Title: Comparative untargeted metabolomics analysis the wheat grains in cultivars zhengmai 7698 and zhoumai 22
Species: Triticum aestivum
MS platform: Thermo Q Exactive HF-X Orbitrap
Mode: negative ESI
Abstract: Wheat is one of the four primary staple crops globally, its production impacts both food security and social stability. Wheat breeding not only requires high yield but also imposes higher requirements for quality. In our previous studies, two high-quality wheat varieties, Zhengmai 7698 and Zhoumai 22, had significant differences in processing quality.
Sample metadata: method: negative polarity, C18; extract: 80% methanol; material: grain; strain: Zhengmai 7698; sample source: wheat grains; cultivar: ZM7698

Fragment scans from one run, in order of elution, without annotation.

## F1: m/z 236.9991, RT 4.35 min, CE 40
m/z & 相対強度 \\
98.987 & 15 \\
103.920 & 26 \\
104.996 & 16 \\
132.991 & 26 \\
192.944 & 15 \\
206.029 & 15 \\
218.822 & 100 \\

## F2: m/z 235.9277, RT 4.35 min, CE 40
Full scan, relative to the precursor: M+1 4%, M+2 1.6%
m/z & 相対強度 \\
56.014 & 16 \\
103.920 & 29 \\
198.964 & 19 \\
219.254 & 100 \\

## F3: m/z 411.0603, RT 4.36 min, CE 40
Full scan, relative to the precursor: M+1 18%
m/z & 相対強度 \\
52.943 & 31 \\
96.960 & 100 \\
148.094 & 41 \\
154.974 & 38 \\
218.264 & 74 \\
300.876 & 35 \\
300.991 & 61 \\
315.837 & 37 \\

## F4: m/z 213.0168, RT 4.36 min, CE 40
m/z & 相対強度 \\
86.913 & 40 \\
87.008 & 80 \\
114.056 & 53 \\
137.845 & 39 \\
139.128 & 44 \\
144.991 & 93 \\
145.051 & 46 \\
150.916 & 100 \\
179.113 & 40 \\
213.020 & 58 \\

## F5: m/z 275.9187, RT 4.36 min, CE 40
m/z & 相対強度 \\
153.866 & 6 \\
181.898 & 12 \\
214.046 & 17 \\
214.072 & 100 \\

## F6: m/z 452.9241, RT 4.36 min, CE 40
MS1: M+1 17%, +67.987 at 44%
m/z & 相対強度 \\
69.946 & 32 \\
76.039 & 31 \\
91.100 & 34 \\
112.985 & 41 \\
159.855 & 34 \\
191.051 & 39 \\
214.045 & 100 \\
214.096 & 51 \\
300.979 & 62 \\

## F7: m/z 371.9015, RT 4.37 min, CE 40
m/z & 相対強度 \\
122.025 & 100 \\
155.856 & 43 \\
214.857 & 45 \\
214.892 & 75 \\
214.915 & 51 \\
249.064 & 78 \\
285.061 & 43 \\
300.991 & 75 \\

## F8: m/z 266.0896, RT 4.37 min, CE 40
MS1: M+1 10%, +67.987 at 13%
m/z & 相対強度 \\
108.020 & 8 \\
124.958 & 5 \\
133.015 & 23 \\
150.041 & 100 \\
159.156 & 4 \\
176.060 & 7 \\
215.922 & 40 \\
219.846 & 36 \\
229.172 & 4 \\
266.089 & 95 \\

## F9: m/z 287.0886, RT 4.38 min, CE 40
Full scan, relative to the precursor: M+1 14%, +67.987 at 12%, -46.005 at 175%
m/z & 相対強度 \\
98.881 & 29 \\
157.078 & 88 \\
181.897 & 33 \\
184.917 & 48 \\
203.757 & 34 \\
216.221 & 28 \\
216.238 & 34 \\
217.125 & 30 \\
218.986 & 45 \\
219.079 & 36 \\
241.086 & 100 \\

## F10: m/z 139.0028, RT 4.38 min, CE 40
m/z & 相対強度 \\
58.441 & 51 \\
62.203 & 51 \\
62.377 & 100 \\
65.054 & 55 \\
78.510 & 57 \\

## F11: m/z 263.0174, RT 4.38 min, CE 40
m/z & 相対強度 \\
75.030 & 9 \\
94.029 & 9 \\
137.024 & 15 \\
214.997 & 18 \\
215.022 & 100 \\

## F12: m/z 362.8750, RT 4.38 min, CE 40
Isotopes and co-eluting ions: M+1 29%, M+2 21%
m/z & 相対強度 \\
214.968 & 51 \\
215.024 & 100 \\
249.893 & 58 \\
300.996 & 65 \\

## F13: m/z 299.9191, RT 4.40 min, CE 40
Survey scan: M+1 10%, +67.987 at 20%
m/z & 相対強度 \\
187.942 & 73 \\
219.154 & 100 \\
219.180 & 82 \\
231.933 & 79 \\
264.011 & 36 \\

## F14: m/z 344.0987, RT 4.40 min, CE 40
m/z & 相対強度 \\
59.013 & 63 \\
164.037 & 67 \\
215.245 & 100 \\

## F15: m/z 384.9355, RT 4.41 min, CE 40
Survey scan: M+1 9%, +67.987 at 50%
m/z & 相対強度 \\
56.054 & 20 \\
64.070 & 24 \\
112.986 & 100 \\
136.910 & 29 \\
142.898 & 29 \\
180.901 & 33 \\
181.227 & 27 \\
248.962 & 28 \\

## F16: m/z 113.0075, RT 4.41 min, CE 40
m/z & 相対強度 \\
56.147 & 87 \\
62.377 & 100 \\
70.194 & 88 \\
93.235 & 85 \\
98.594 & 97 \\

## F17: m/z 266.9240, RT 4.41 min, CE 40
m/z & 相対強度 \\
59.090 & 40 \\
79.958 & 38 \\
133.123 & 40 \\
142.947 & 43 \\
150.042 & 48 \\
151.026 & 100 \\
198.937 & 63 \\

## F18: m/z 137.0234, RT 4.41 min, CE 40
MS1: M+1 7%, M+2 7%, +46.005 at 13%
m/z & 相対強度 \\
53.385 & 100 \\
55.223 & 90 \\
59.698 & 92 \\
63.199 & 87 \\
107.055 & 93 \\
127.649 & 88 \\

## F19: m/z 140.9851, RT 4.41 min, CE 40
m/z & 相対強度 \\
51.286 & 57 \\
55.020 & 58 \\
61.140 & 59 \\
62.369 & 100 \\
65.782 & 64 \\

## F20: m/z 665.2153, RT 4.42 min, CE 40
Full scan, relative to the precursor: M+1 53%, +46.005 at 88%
m/z & 相対強度 \\
66.001 & 36 \\
91.944 & 32 \\
139.094 & 30 \\
151.939 & 34 \\
250.861 & 34 \\
284.836 & 33 \\
300.991 & 100 \\
432.776 & 32 \\
449.686 & 34 \\
570.929 & 33 \\
594.542 & 39 \\
612.089 & 36 \\

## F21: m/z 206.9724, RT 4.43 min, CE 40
m/z & 相対強度 \\
73.029 & 4 \\
75.002 & 15 \\
78.958 & 2 \\
92.995 & 3 \\
101.024 & 2 \\
118.992 & 65 \\
146.989 & 3 \\
161.045 & 15 \\
162.960 & 2 \\
162.982 & 100 \\
192.044 & 3 \\
206.972 & 47 \\

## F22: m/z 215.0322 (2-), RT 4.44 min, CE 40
m/z & 相対強度 \\
62.403 & 32 \\
97.065 & 22 \\
100.716 & 22 \\
125.061 & 23 \\
126.911 & 100 \\
141.056 & 20 \\
142.273 & 24 \\
142.908 & 60 \\
147.067 & 57 \\
158.902 & 28 \\
158.949 & 23 \\
170.901 & 100 \\
173.096 & 23 \\
186.994 & 28 \\
196.988 & 24 \\
300.980 & 58 \\
327.749 & 23 \\
360.281 & 22 \\

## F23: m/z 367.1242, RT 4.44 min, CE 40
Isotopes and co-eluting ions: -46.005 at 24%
m/z & 相対強度 \\
135.075 & 17 \\
216.944 & 100 \\
216.971 & 23 \\
219.263 & 15 \\
247.172 & 15 \\
301.004 & 30 \\
367.129 & 35 \\

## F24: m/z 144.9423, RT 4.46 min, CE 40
m/z & 相対強度 \\
54.409 & 75 \\
62.387 & 82 \\
62.390 & 82 \\
78.608 & 88 \\
79.574 & 84 \\
132.927 & 100 \\

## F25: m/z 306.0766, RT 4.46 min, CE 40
m/z & 相対強度 \\
144.045 & 56 \\
146.962 & 26 \\
300.962 & 38 \\
301.004 & 100 \\

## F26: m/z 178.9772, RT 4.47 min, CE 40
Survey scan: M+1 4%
m/z & 相対強度 \\
59.013 & 5 \\
71.013 & 4 \\
87.008 & 3 \\
89.024 & 3 \\
90.997 & 39 \\
92.995 & 5 \\
110.976 & 3 \\
122.894 & 2 \\
122.958 & 8 \\
134.987 & 100 \\
135.046 & 2 \\
150.953 & 19 \\
151.041 & 2 \\
164.013 & 2 \\
178.979 & 36 \\

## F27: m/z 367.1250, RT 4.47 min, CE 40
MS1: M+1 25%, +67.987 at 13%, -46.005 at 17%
m/z & 相対強度 \\
205.863 & 62 \\
214.905 & 60 \\
214.966 & 100 \\
300.996 & 74 \\
367.126 & 87 \\

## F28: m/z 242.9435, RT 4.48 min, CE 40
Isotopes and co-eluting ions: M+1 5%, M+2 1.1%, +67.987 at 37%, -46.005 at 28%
m/z & 相対強度 \\
87.008 & 2 \\
118.965 & 17 \\
128.916 & 2 \\
146.960 & 74 \\
174.955 & 100 \\

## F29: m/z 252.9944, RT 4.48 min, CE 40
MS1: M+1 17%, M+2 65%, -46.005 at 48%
m/z & 相対強度 \\
186.224 & 68 \\
188.999 & 83 \\
217.049 & 100 \\

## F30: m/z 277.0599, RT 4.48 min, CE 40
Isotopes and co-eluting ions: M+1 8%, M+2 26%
m/z & 相対強度 \\
55.929 & 37 \\
62.476 & 100 \\
77.284 & 34 \\
78.381 & 34 \\
203.920 & 32 \\
231.564 & 35 \\
